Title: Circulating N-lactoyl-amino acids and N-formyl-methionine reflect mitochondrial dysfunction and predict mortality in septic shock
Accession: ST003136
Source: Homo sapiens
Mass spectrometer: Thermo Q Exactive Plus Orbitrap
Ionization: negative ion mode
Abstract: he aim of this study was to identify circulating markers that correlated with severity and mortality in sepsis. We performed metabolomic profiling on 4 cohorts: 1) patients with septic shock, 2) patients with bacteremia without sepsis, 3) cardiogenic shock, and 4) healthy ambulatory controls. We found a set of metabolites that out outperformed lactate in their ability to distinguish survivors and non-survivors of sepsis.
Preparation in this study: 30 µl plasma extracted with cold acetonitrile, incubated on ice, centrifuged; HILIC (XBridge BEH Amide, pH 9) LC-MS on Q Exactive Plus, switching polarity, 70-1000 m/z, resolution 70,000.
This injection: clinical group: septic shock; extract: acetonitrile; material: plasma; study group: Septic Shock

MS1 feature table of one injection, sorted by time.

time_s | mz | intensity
160 | 149.028 | 7.8e5
160 | 318.102 | 3.4e5
160 | 367.103 | 1.9e5
160 | 136.052 | 1.9e5
160 | 470.289 | 1.7e5
160 | 219.124 | 1.6e5
160 | 185.068 | 1.1e5
160 | 198.065 | 8.7e4
160 | 117.051 | 7.9e4
160 | 89.043 | 7.8e4
160 | 242.104 | 5.5e4
160 | 135.030 | 5.2e4
160 | 176.035 | 5.0e4
160 | 214.955 | 4.0e4
161 | 137.036 | 4.2e5
161 | 210.044 | 1.5e5
161 | 149.045 | 1.3e5
161 | 194.046 | 1.0e5
161 | 265.056 | 8.1e4
161 | 87.020 | 7.1e4
161 | 489.213 | 6.7e4
161 | 173.039 | 6.1e4
161 | 173.004 | 5.7e4
161 | 194.004 | 5.7e4
161 | 116.063 | 5.2e4
161 | 194.906 | 4.8e4
161 | 233.045 | 3.8e4
162 | 213.017 | 6.4e5
162 | 219.037 | 3.3e5
162 | 190.994 | 1.8e5
162 | 221.034 | 1.2e5
162 | 117.051 | 1.0e5
162 | 105.019 | 9.0e4
162 | 165.078 | 7.8e4
162 | 271.076 | 5.6e4
162 | 142.062 | 5.0e4
162 | 166.095 | 3.9e4
163 | 140.047 | 3.4e5
163 | 209.068 | 3.1e5
163 | 96.970 | 2.3e5
163 | 215.014 | 2.2e5
163 | 96.009 | 1.8e5
163 | 164.002 | 9.6e4
163 | 87.000 | 9.4e4
163 | 558.305 | 6.5e4
163 | 484.284 | 5.8e4
163 | 570.341 | 5.8e4
163 | 228.028 | 4.5e4
165 | 200.017 | 6.6e5
165 | 128.035 | 5.9e5
165 | 269.151 | 2.4e5
165 | 127.001 | 2.3e5
165 | 142.051 | 1.7e5
165 | 86.970 | 1.6e5
165 | 221.999 | 1.2e5
165 | 205.035 | 1.2e5
165 | 208.935 | 1.0e5
165 | 116.972 | 8.3e4
165 | 148.983 | 6.9e4
165 | 122.037 | 4.5e4
165 | 234.963 | 4.4e4
166 | 161.045 | 8.4e5
166 | 197.007 | 7.6e5
166 | 133.051 | 6.1e5
166 | 197.022 | 4.8e5
166 | 125.036 | 4.0e5
166 | 167.066 | 2.2e5
166 | 203.042 | 1.4e5
166 | 203.027 | 1.4e5
166 | 130.011 | 8.8e4
166 | 155.071 | 8.8e4
166 | 226.996 | 4.6e4
166 | 307.005 | 4.4e4
166 | 143.916 | 4.3e4
166 | 348.104 | 4.2e4
166 | 136.892 | 4.2e4
167 | 257.078 | 8.3e5
167 | 143.108 | 6.0e5
167 | 320.074 | 2.3e5
167 | 345.094 | 1.2e5
167 | 199.038 | 1.2e5
167 | 317.099 | 1.1e5
167 | 184.098 | 1.1e5
167 | 215.990 | 8.1e4
167 | 153.042 | 7.5e4
167 | 260.064 | 6.1e4
167 | 511.302 | 5.3e4
167 | 233.104 | 5.2e4
168 | 196.048 | 2.5e5
168 | 227.087 | 2.2e5
168 | 172.022 | 1.6e5
168 | 218.989 | 1.4e5
168 | 249.061 | 9.4e4
168 | 229.002 | 9.4e4
168 | 144.967 | 9.2e4
168 | 300.039 | 8.8e4
168 | 212.981 | 8.1e4
168 | 506.265 | 7.3e4
168 | 310.015 | 6.5e4
168 | 210.088 | 6.1e4
168 | 349.202 | 5.4e4
168 | 201.035 | 4.7e4
170 | 169.012 | 3.6e5
170 | 163.061 | 1.1e5
170 | 145.025 | 1.0e5
170 | 117.052 | 9.4e4
170 | 151.996 | 5.8e4
170 | 147.978 | 5.1e4
170 | 223.082 | 4.1e4
171 | 131.071 | 4.3e5
171 | 84.009 | 1.7e5
171 | 200.033 | 1.3e5
171 | 166.027 | 7.6e4
171 | 227.054 | 6.3e4
171 | 168.038 | 5.5e4
171 | 263.029 | 4.9e4
171 | 102.010 | 3.9e4
171 | 252.072 | 3.8e4
172 | 88.012 | 9.8e5
172 | 288.049 | 1.1e5
172 | 90.010 | 9.0e4
172 | 291.059 | 6.1e4
172 | 119.068 | 5.1e4
172 | 281.124 | 4.6e4
172 | 104.026 | 4.5e4
172 | 251.077 | 4.3e4
172 | 257.053 | 4.1e4
173 | 97.066 | 7.8e4
173 | 349.242 | 6.3e4
173 | 129.039 | 4.9e4
173 | 361.101 | 4.1e4
175 | 91.030 | 2.9e5
175 | 276.998 | 9.0e4
175 | 178.059 | 8.9e4
175 | 338.074 | 8.7e4
175 | 280.069 | 5.7e4
175 | 224.959 | 5.1e4
175 | 209.988 | 5.1e4
176 | 99.009 | 9.2e5
176 | 150.963 | 4.1e5
176 | 151.087 | 4.0e5
176 | 236.004 | 2.3e5
176 | 151.036 | 2.0e5
176 | 419.107 | 9.6e4
176 | 87.036 | 9.2e4
176 | 86.981 | 8.0e4
176 | 368.040 | 7.4e4
176 | 374.032 | 6.9e4
176 | 623.325 | 6.5e4
176 | 340.068 | 5.1e4
176 | 102.038 | 4.1e4
176 | 117.098 | 3.8e4
177 | 352.066 | 5.0e5
177 | 264.034 | 4.8e5
177 | 239.042 | 4.3e5
177 | 242.052 | 2.2e5
177 | 309.101 | 2.2e5
177 | 108.020 | 2.0e5
177 | 247.014 | 1.9e5
177 | 269.089 | 1.6e5
177 | 435.039 | 1.1e5
177 | 407.045 | 9.6e4
177 | 255.037 | 8.0e4
177 | 371.022 | 7.3e4
177 | 283.006 | 7.2e4
177 | 410.025 | 4.5e4
177 | 309.119 | 4.5e4
177 | 156.998 | 3.9e4
178 | 304.056 | 4.9e5
178 | 600.340 | 3.9e5
178 | 236.042 | 2.1e5
178 | 441.089 | 1.3e5
178 | 526.081 | 9.5e4
178 | 74.025 | 6.8e4
178 | 285.084 | 6.6e4
178 | 297.059 | 6.5e4
178 | 384.998 | 6.5e4
178 | 75.767 | 6.1e4
178 | 291.071 | 4.7e4
178 | 286.016 | 4.5e4
178 | 343.027 | 4.1e4
178 | 94.005 | 4.1e4
179 | 167.035 | 5.6e5
179 | 284.089 | 2.9e5
179 | 250.951 | 2.8e5
179 | 341.015 | 2.7e5
179 | 156.991 | 2.7e5
179 | 622.322 | 2.2e5
179 | 210.982 | 2.2e5
179 | 149.082 | 9.8e4
179 | 499.057 | 9.1e4
179 | 100.012 | 6.0e4
179 | 275.009 | 5.2e4
179 | 299.100 | 5.0e4
179 | 368.067 | 5.0e4
179 | 391.126 | 4.9e4
179 | 362.997 | 4.5e4
179 | 83.027 | 4.2e4
179 | 395.045 | 4.1e4
179 | 126.019 | 3.9e4
